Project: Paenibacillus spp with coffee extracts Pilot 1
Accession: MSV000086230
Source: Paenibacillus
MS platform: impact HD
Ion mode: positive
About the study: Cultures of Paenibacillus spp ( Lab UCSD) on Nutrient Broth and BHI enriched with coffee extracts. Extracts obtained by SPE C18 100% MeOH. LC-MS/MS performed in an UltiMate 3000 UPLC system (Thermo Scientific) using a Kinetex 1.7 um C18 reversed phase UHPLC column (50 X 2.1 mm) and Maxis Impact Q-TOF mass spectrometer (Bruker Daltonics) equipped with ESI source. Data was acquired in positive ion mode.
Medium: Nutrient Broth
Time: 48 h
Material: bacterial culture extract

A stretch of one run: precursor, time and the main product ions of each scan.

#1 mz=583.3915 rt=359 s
519.2537/1
583.3909/100

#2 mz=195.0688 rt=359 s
70.0323/3
81.0129/3
83.0285/6
98.0316/4
109.0110/5
110.0435/25
123.0166/22
124.0864/2
138.0417/100
139.0430/3
154.0534/3
195.0693/20

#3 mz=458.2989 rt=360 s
104.9635/2
169.0664/1
172.9587/3
184.8718/1
186.9767/2
197.1035/1
263.1306/1
437.2752/2
458.2978/100

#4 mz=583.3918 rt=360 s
519.2579/1
553.3652/1
583.3905/100

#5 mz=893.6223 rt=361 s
891.6049/2
893.6218/100

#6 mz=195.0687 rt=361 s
70.0328/2
83.0291/8
98.0307/3
109.0105/5
110.0433/25
123.0164/17
124.0860/3
138.0415/100
139.0445/3
154.0513/3
195.0690/24

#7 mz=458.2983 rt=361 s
90.9479/5
104.9634/7
128.9305/3
172.9597/13
186.9745/2
228.9633/2
240.9525/3
254.9643/3
263.1249/2
360.1840/2
458.2986/100

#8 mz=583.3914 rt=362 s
214.9512/1
228.9678/1
519.2573/1
553.3591/1
558.0150/1
583.3904/100

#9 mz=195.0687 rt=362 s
69.0122/2
83.0299/8
98.0317/3
109.0125/3
110.0433/31
111.0270/2
123.0159/17
138.0419/100
139.0462/8
154.0498/4
195.0689/31

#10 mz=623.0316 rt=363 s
331.9438/14
351.9491/9
393.9638/25
413.9717/17
415.9663/13
455.9814/20
475.9899/26
477.9853/38
540.0034/100
541.0060/10
558.0154/37
583.8905/10
619.9044/16
623.0310/79

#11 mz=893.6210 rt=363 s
214.9505/3
891.6075/26
893.6224/100

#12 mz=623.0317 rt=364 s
289.9315/8
331.9448/15
351.9508/8
393.9628/25
413.9701/16
415.9654/13
455.9834/23
475.9917/23
477.9847/40
540.0037/100
541.0047/8
558.0156/35
583.3916/8
623.0314/77
